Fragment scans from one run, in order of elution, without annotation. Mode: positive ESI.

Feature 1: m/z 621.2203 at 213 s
<pre>
m/z = 588.2188 | height = 9
m/z = 558.0139 | height = 27
m/z = 541.0154 | height = 17
m/z = 540.0068 | height = 70
m/z = 477.9877 | height = 33
m/z = 475.9931 | height = 20
m/z = 455.9903 | height = 20
m/z = 415.9696 | height = 17
m/z = 393.9643 | height = 19
m/z = 357.1700 | height = 11
m/z = 334.2354 | height = 14
m/z = 322.1029 | height = 20
m/z = 298.0772 | height = 15
m/z = 297.0754 | height = 100
m/z = 293.1715 | height = 16
m/z = 255.1155 | height = 12
m/z = 209.0787 | height = 11
m/z = 181.0498 | height = 16
</pre>

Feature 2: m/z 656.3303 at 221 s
<pre>
m/z = 656.3315 | height = 30
m/z = 621.3596 | height = 5
m/z = 620.3549 | height = 14
m/z = 408.1901 | height = 5
m/z = 394.1356 | height = 4
m/z = 393.1352 | height = 22
m/z = 391.1880 | height = 13
m/z = 372.2113 | height = 3
m/z = 335.2401 | height = 18
m/z = 334.2372 | height = 100
m/z = 316.2274 | height = 7
m/z = 289.1424 | height = 5
m/z = 273.1353 | height = 4
m/z = 261.1352 | height = 8
m/z = 249.1481 | height = 3
m/z = 233.1422 | height = 4
m/z = 225.1590 | height = 5
m/z = 148.0584 | height = 4
</pre>

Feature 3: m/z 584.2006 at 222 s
<pre>
m/z = 403.1870 | height = 1
m/z = 293.1205 | height = 1
m/z = 292.1179 | height = 11
m/z = 265.1258 | height = 11
m/z = 264.1223 | height = 100
m/z = 263.1098 | height = 2
m/z = 262.1067 | height = 13
m/z = 222.0748 | height = 3
m/z = 209.0634 | height = 1
m/z = 208.0595 | height = 11
m/z = 196.0598 | height = 2
</pre>

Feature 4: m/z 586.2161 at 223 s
<pre>
m/z = 435.1407 | height = 1
m/z = 293.1208 | height = 2
m/z = 292.1181 | height = 11
m/z = 266.1281 | height = 1
m/z = 265.1259 | height = 15
m/z = 264.1228 | height = 100
m/z = 263.1097 | height = 3
m/z = 262.1069 | height = 15
m/z = 222.0763 | height = 3
m/z = 209.0626 | height = 1
m/z = 208.0596 | height = 13
m/z = 196.0597 | height = 2
</pre>

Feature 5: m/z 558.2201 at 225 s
<pre>
m/z = 407.1429 | height = 2
m/z = 373.1726 | height = 3
m/z = 316.1573 | height = 3
m/z = 309.1235 | height = 7
m/z = 292.1200 | height = 7
m/z = 291.1626 | height = 2
m/z = 290.1006 | height = 4
m/z = 265.1255 | height = 16
m/z = 264.1219 | height = 100
m/z = 263.1106 | height = 12
m/z = 262.1073 | height = 99
m/z = 260.0895 | height = 3
m/z = 222.0753 | height = 4
m/z = 214.1025 | height = 2
m/z = 208.0591 | height = 15
m/z = 196.0600 | height = 14
m/z = 194.0441 | height = 3
m/z = 181.0492 | height = 7
</pre>

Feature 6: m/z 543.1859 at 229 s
<pre>
m/z = 543.1870 | height = 7
m/z = 525.1757 | height = 10
m/z = 507.1661 | height = 12
m/z = 477.1515 | height = 8
m/z = 289.1390 | height = 8
m/z = 287.1257 | height = 50
m/z = 279.1236 | height = 8
m/z = 278.1788 | height = 19
m/z = 277.1768 | height = 100
m/z = 277.0338 | height = 8
m/z = 273.1451 | height = 7
m/z = 263.1718 | height = 13
m/z = 263.0529 | height = 29
m/z = 247.1314 | height = 8
m/z = 219.1353 | height = 7
m/z = 209.0769 | height = 7
m/z = 187.1099 | height = 8
m/z = 167.0328 | height = 15
</pre>

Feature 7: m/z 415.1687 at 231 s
<pre>
m/z = 415.1688 | height = 100
m/z = 401.1476 | height = 8
m/z = 400.1444 | height = 39
m/z = 372.1505 | height = 6
m/z = 371.1073 | height = 9
m/z = 356.1511 | height = 12
m/z = 355.1485 | height = 43
m/z = 344.0815 | height = 7
m/z = 343.1350 | height = 5
m/z = 342.1328 | height = 10
m/z = 341.1313 | height = 54
m/z = 331.1193 | height = 4
m/z = 330.0636 | height = 5
m/z = 329.0590 | height = 18
m/z = 300.1259 | height = 4
m/z = 285.0690 | height = 6
m/z = 284.0601 | height = 4
m/z = 172.0751 | height = 4
</pre>

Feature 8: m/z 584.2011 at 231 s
<pre>
m/z = 321.1662 | height = 27
m/z = 319.1859 | height = 9
m/z = 319.1490 | height = 14
m/z = 317.1727 | height = 16
m/z = 311.0926 | height = 14
m/z = 293.0852 | height = 13
m/z = 291.0670 | height = 7
m/z = 277.0871 | height = 8
m/z = 265.1234 | height = 11
m/z = 264.1213 | height = 47
m/z = 263.1113 | height = 13
m/z = 262.1066 | height = 100
m/z = 247.1317 | height = 9
m/z = 219.1366 | height = 10
m/z = 209.0765 | height = 10
m/z = 208.0591 | height = 9
m/z = 203.1407 | height = 10
m/z = 196.0591 | height = 14
</pre>

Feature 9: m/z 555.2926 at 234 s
<pre>
m/z = 555.2863 | height = 3
m/z = 437.1502 | height = 3
m/z = 407.1455 | height = 3
m/z = 307.1506 | height = 3
m/z = 292.1895 | height = 2
m/z = 292.1173 | height = 15
m/z = 290.1434 | height = 10
m/z = 290.1019 | height = 2
m/z = 289.1406 | height = 71
m/z = 281.1364 | height = 3
m/z = 265.1258 | height = 12
m/z = 264.1227 | height = 100
m/z = 263.1101 | height = 5
m/z = 262.1072 | height = 45
m/z = 222.0759 | height = 3
m/z = 208.0593 | height = 9
m/z = 196.0607 | height = 8
m/z = 179.0334 | height = 4
</pre>

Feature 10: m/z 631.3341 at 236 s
<pre>
m/z = 514.2540 | height = 19
m/z = 415.1840 | height = 18
m/z = 389.2091 | height = 17
m/z = 373.2529 | height = 13
m/z = 371.1983 | height = 29
m/z = 319.1784 | height = 20
m/z = 318.1703 | height = 90
m/z = 316.1916 | height = 12
m/z = 304.1884 | height = 14
m/z = 300.1572 | height = 19
m/z = 286.1756 | height = 23
m/z = 275.1844 | height = 17
m/z = 274.1805 | height = 100
m/z = 209.0767 | height = 14
m/z = 187.1064 | height = 24
m/z = 159.1116 | height = 21
m/z = 148.0747 | height = 79
m/z = 134.0952 | height = 20
</pre>

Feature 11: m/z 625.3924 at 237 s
<pre>
m/z = 625.3945 | height = 100
m/z = 623.3472 | height = 9
m/z = 623.0309 | height = 15
m/z = 622.0298 | height = 69
m/z = 566.3735 | height = 6
m/z = 565.3696 | height = 17
m/z = 558.0174 | height = 4
m/z = 541.0099 | height = 4
m/z = 540.0084 | height = 9
m/z = 477.9905 | height = 2
m/z = 475.9958 | height = 3
m/z = 393.9703 | height = 3
m/z = 334.2361 | height = 4
m/z = 319.1523 | height = 4
m/z = 197.0793 | height = 3
m/z = 181.0480 | height = 4
m/z = 134.0955 | height = 3
m/z = 123.0392 | height = 5
</pre>

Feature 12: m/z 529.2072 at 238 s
<pre>
m/z = 529.2069 | height = 9
m/z = 527.1913 | height = 9
m/z = 511.1968 | height = 17
m/z = 494.1904 | height = 18
m/z = 493.1862 | height = 62
m/z = 461.1599 | height = 8
m/z = 345.0978 | height = 10
m/z = 339.0861 | height = 16
m/z = 327.0869 | height = 12
m/z = 301.0704 | height = 20
m/z = 291.0505 | height = 9
m/z = 264.0580 | height = 15
m/z = 263.0547 | height = 100
m/z = 231.1375 | height = 18
m/z = 221.1532 | height = 36
m/z = 205.1208 | height = 8
m/z = 199.1116 | height = 10
m/z = 167.0329 | height = 24
</pre>

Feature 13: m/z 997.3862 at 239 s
<pre>
m/z = 530.2114 | height = 7
m/z = 529.2029 | height = 13
m/z = 527.1866 | height = 10
m/z = 511.1980 | height = 5
m/z = 501.2046 | height = 7
m/z = 500.2015 | height = 28
m/z = 499.1948 | height = 100
m/z = 498.1855 | height = 22
m/z = 497.1806 | height = 53
m/z = 496.2043 | height = 10
m/z = 495.1984 | height = 16
m/z = 482.1858 | height = 10
m/z = 481.1837 | height = 43
m/z = 479.1699 | height = 12
m/z = 464.1809 | height = 9
m/z = 463.1746 | height = 24
m/z = 233.0422 | height = 8
m/z = 221.1518 | height = 21
</pre>

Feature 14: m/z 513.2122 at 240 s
<pre>
m/z = 511.2144 | height = 100
m/z = 510.2173 | height = 13
m/z = 494.2074 | height = 6
m/z = 493.2032 | height = 18
m/z = 475.1937 | height = 6
m/z = 449.1978 | height = 5
m/z = 407.1304 | height = 5
m/z = 353.1384 | height = 8
m/z = 275.0727 | height = 8
m/z = 255.1382 | height = 5
m/z = 249.1483 | height = 11
m/z = 232.0684 | height = 10
m/z = 231.0646 | height = 62
m/z = 203.1435 | height = 6
m/z = 177.0542 | height = 7
m/z = 141.0708 | height = 22
m/z = 140.0743 | height = 5
m/z = 135.0433 | height = 15
</pre>

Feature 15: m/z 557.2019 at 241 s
<pre>
m/z = 557.2024 | height = 31
m/z = 539.1907 | height = 19
m/z = 522.1849 | height = 11
m/z = 521.1813 | height = 34
m/z = 491.1701 | height = 17
m/z = 315.0858 | height = 8
m/z = 291.0853 | height = 8
m/z = 291.0491 | height = 15
m/z = 278.0739 | height = 18
m/z = 277.0703 | height = 100
m/z = 269.1171 | height = 11
m/z = 263.1275 | height = 8
m/z = 245.1168 | height = 15
m/z = 229.0861 | height = 7
m/z = 215.1063 | height = 7
m/z = 199.1105 | height = 11
m/z = 187.1107 | height = 19
m/z = 181.0484 | height = 51
</pre>

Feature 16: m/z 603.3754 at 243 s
<pre>
m/z = 487.2998 | height = 6
m/z = 486.2966 | height = 16
m/z = 468.2864 | height = 7
m/z = 415.2592 | height = 7
m/z = 388.2309 | height = 5
m/z = 387.2622 | height = 15
m/z = 387.2285 | height = 21
m/z = 369.2176 | height = 9
m/z = 360.2362 | height = 5
m/z = 359.2321 | height = 25
m/z = 341.2221 | height = 9
m/z = 289.1982 | height = 20
m/z = 288.1956 | height = 100
m/z = 270.1836 | height = 20
m/z = 171.1488 | height = 5
m/z = 171.1122 | height = 15
m/z = 148.0742 | height = 16
m/z = 143.1168 | height = 7
</pre>

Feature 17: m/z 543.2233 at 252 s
<pre>
m/z = 543.2241 | height = 7
m/z = 525.2131 | height = 11
m/z = 508.2061 | height = 15
m/z = 507.2026 | height = 48
m/z = 359.1132 | height = 8
m/z = 353.1026 | height = 12
m/z = 341.1014 | height = 10
m/z = 315.0868 | height = 18
m/z = 305.0659 | height = 7
m/z = 278.0738 | height = 15
m/z = 277.0707 | height = 100
m/z = 243.1384 | height = 7
m/z = 231.1379 | height = 14
m/z = 221.1537 | height = 26
m/z = 205.1218 | height = 8
m/z = 201.1267 | height = 7
m/z = 199.1113 | height = 9
m/z = 181.0489 | height = 37
</pre>

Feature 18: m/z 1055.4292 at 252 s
<pre>
m/z = 545.2304 | height = 7
m/z = 544.2289 | height = 32
m/z = 543.2240 | height = 100
m/z = 526.2170 | height = 15
m/z = 525.2128 | height = 40
m/z = 514.2153 | height = 26
m/z = 513.2124 | height = 87
m/z = 508.2050 | height = 10
m/z = 507.2011 | height = 33
m/z = 496.2055 | height = 9
m/z = 495.2012 | height = 29
m/z = 483.2031 | height = 22
m/z = 478.1949 | height = 6
m/z = 477.1915 | height = 25
m/z = 277.0703 | height = 14
m/z = 249.1483 | height = 6
m/z = 247.0597 | height = 12
m/z = 221.1530 | height = 26
</pre>

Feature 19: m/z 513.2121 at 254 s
<pre>
m/z = 478.1974 | height = 9
m/z = 477.1925 | height = 32
m/z = 371.1043 | height = 11
m/z = 329.1001 | height = 8
m/z = 323.0913 | height = 13
m/z = 311.0904 | height = 9
m/z = 285.0759 | height = 15
m/z = 248.0625 | height = 10
m/z = 247.0600 | height = 74
m/z = 243.1376 | height = 6
m/z = 231.1369 | height = 13
m/z = 221.1522 | height = 24
m/z = 205.1211 | height = 9
m/z = 199.1118 | height = 7
m/z = 182.0528 | height = 10
m/z = 181.0490 | height = 100
m/z = 151.0381 | height = 28
m/z = 123.1148 | height = 13
</pre>

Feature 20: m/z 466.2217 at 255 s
<pre>
m/z = 449.1990 | height = 7
m/z = 431.1858 | height = 5
m/z = 407.1833 | height = 4
m/z = 376.1513 | height = 5
m/z = 362.1393 | height = 3
m/z = 313.1063 | height = 3
m/z = 310.1084 | height = 6
m/z = 292.0968 | height = 6
m/z = 269.0811 | height = 7
m/z = 259.0606 | height = 3
m/z = 232.0678 | height = 13
m/z = 231.0647 | height = 100
m/z = 189.0538 | height = 3
m/z = 177.0546 | height = 12
m/z = 175.1469 | height = 4
m/z = 149.0956 | height = 6
m/z = 135.0431 | height = 34
m/z = 123.1159 | height = 4
</pre>

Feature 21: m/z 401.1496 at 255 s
<pre>
m/z = 401.1512 | height = 11
m/z = 387.1299 | height = 2
m/z = 386.1257 | height = 7
m/z = 373.1057 | height = 3
m/z = 372.1053 | height = 23
m/z = 371.1025 | height = 100
m/z = 344.1109 | height = 4
m/z = 343.1079 | height = 16
m/z = 340.1661 | height = 6
m/z = 325.1422 | height = 10
m/z = 308.1395 | height = 3
m/z = 294.1220 | height = 3
m/z = 276.1117 | height = 5
m/z = 264.1460 | height = 3
m/z = 228.1391 | height = 4
m/z = 200.1049 | height = 2
m/z = 172.0759 | height = 9
m/z = 158.0584 | height = 5
</pre>

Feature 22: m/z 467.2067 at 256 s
<pre>
m/z = 467.2092 | height = 12
m/z = 449.1955 | height = 7
m/z = 436.2348 | height = 13
m/z = 409.2056 | height = 15
m/z = 408.2027 | height = 56
m/z = 393.1353 | height = 6
m/z = 367.1615 | height = 7
m/z = 354.1929 | height = 9
m/z = 232.0683 | height = 12
m/z = 231.0648 | height = 100
m/z = 220.1188 | height = 27
m/z = 204.1238 | height = 8
m/z = 203.1424 | height = 6
m/z = 177.0535 | height = 8
m/z = 152.0556 | height = 31
m/z = 149.0951 | height = 6
m/z = 136.0603 | height = 9
m/z = 135.0427 | height = 32
</pre>

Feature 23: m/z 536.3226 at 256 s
<pre>
m/z = 536.3235 | height = 4
m/z = 521.2081 | height = 5
m/z = 470.2658 | height = 5
m/z = 469.2630 | height = 30
m/z = 468.2606 | height = 100
m/z = 453.1440 | height = 3
m/z = 449.1472 | height = 4
m/z = 401.1992 | height = 5
m/z = 400.1971 | height = 23
m/z = 383.1039 | height = 3
m/z = 381.0878 | height = 3
m/z = 379.1462 | height = 3
m/z = 371.1017 | height = 9
m/z = 362.1405 | height = 6
m/z = 287.0175 | height = 8
m/z = 285.0204 | height = 12
m/z = 222.0903 | height = 5
m/z = 156.0106 | height = 10
</pre>

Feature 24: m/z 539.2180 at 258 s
<pre>
m/z = 521.2094 | height = 17
m/z = 469.2631 | height = 45
m/z = 468.2588 | height = 100
m/z = 449.1494 | height = 20
m/z = 400.1946 | height = 24
m/z = 383.0999 | height = 13
m/z = 371.1025 | height = 18
m/z = 367.1042 | height = 13
m/z = 363.1470 | height = 11
m/z = 362.1409 | height = 17
m/z = 277.0704 | height = 15
m/z = 261.0767 | height = 15
m/z = 231.0639 | height = 11
m/z = 222.0910 | height = 21
m/z = 210.0555 | height = 12
m/z = 196.1104 | height = 32
m/z = 195.1042 | height = 24
m/z = 158.0582 | height = 15
</pre>

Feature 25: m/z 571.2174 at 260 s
<pre>
m/z = 571.2182 | height = 77
m/z = 554.2117 | height = 5
m/z = 553.2078 | height = 14
m/z = 536.1995 | height = 8
m/z = 535.1975 | height = 23
m/z = 505.1853 | height = 10
m/z = 305.0652 | height = 7
m/z = 292.0890 | height = 16
m/z = 291.0861 | height = 100
m/z = 269.1169 | height = 6
m/z = 263.1280 | height = 5
m/z = 245.1164 | height = 9
m/z = 237.0751 | height = 8
m/z = 217.1210 | height = 5
m/z = 199.1107 | height = 5
m/z = 195.0644 | height = 43
m/z = 187.1109 | height = 12
m/z = 181.0852 | height = 10
</pre>

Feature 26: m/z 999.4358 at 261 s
<pre>
m/z = 572.2201 | height = 5
m/z = 571.2161 | height = 12
m/z = 535.1934 | height = 8
m/z = 531.2120 | height = 7
m/z = 530.2103 | height = 29
m/z = 529.2067 | height = 100
m/z = 513.2104 | height = 6
m/z = 512.2020 | height = 5
m/z = 511.1956 | height = 15
m/z = 493.1862 | height = 5
m/z = 485.2160 | height = 4
m/z = 471.2303 | height = 4
m/z = 470.2247 | height = 15
m/z = 469.2219 | height = 48
m/z = 467.2076 | height = 4
m/z = 451.2141 | height = 5
m/z = 449.1924 | height = 4
m/z = 231.0636 | height = 15
</pre>

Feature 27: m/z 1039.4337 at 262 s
<pre>
m/z = 573.2243 | height = 7
m/z = 572.2213 | height = 32
m/z = 571.2178 | height = 100
m/z = 554.2102 | height = 6
m/z = 553.2072 | height = 20
m/z = 536.2000 | height = 3
m/z = 535.1967 | height = 12
m/z = 505.1863 | height = 3
m/z = 471.2288 | height = 2
m/z = 470.2260 | height = 9
m/z = 469.2226 | height = 31
m/z = 451.2113 | height = 4
m/z = 291.0861 | height = 6
m/z = 275.1268 | height = 2
m/z = 263.1266 | height = 2
m/z = 245.1165 | height = 2
m/z = 231.0648 | height = 5
m/z = 195.0645 | height = 1
</pre>

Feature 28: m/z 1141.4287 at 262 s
<pre>
m/z = 574.2264 | height = 1
m/z = 573.2236 | height = 6
m/z = 572.2209 | height = 33
m/z = 571.2178 | height = 100
m/z = 555.2145 | height = 1
m/z = 554.2108 | height = 7
m/z = 553.2069 | height = 21
m/z = 536.1981 | height = 3
m/z = 535.1964 | height = 11
m/z = 525.1743 | height = 2
m/z = 523.1995 | height = 1
m/z = 505.1855 | height = 3
m/z = 373.1263 | height = 1
m/z = 291.0858 | height = 6
m/z = 275.1277 | height = 2
m/z = 263.1271 | height = 2
m/z = 245.1171 | height = 2
m/z = 195.0644 | height = 2
</pre>

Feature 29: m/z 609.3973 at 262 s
<pre>
m/z = 609.3982 | height = 100
m/z = 607.3747 | height = 3
m/z = 607.3176 | height = 1
m/z = 607.2466 | height = 1
m/z = 589.3696 | height = 1
m/z = 551.3818 | height = 2
m/z = 550.3782 | height = 9
m/z = 549.3779 | height = 30
m/z = 396.2428 | height = 1
m/z = 393.2582 | height = 1
m/z = 311.1445 | height = 1
m/z = 267.1193 | height = 1
m/z = 207.0969 | height = 1
m/z = 195.1008 | height = 1
m/z = 168.0350 | height = 1
m/z = 167.0330 | height = 3
m/z = 137.1311 | height = 1
m/z = 97.0635 | height = 1
</pre>

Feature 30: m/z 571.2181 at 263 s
<pre>
m/z = 571.2183 | height = 20
m/z = 553.2078 | height = 16
m/z = 536.2012 | height = 9
m/z = 535.1970 | height = 28
m/z = 505.1854 | height = 14
m/z = 329.1023 | height = 8
m/z = 305.0656 | height = 12
m/z = 292.0898 | height = 15
m/z = 291.0862 | height = 100
m/z = 269.1170 | height = 10
m/z = 263.1270 | height = 8
m/z = 245.1162 | height = 13
m/z = 237.0758 | height = 8
m/z = 215.1058 | height = 8
m/z = 199.1115 | height = 10
m/z = 195.0644 | height = 55
m/z = 187.1108 | height = 19
m/z = 181.0846 | height = 12
</pre>

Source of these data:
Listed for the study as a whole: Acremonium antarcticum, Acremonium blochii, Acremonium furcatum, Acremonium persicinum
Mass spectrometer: impact HD
Preparation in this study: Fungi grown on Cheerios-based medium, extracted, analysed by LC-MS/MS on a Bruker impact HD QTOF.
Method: LC-MS/MS, Bruker impact HD
Medium: Cheerios-based medium
Dataset: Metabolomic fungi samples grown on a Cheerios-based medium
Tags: Metabolomic, fungi, Microbes, Cheerios
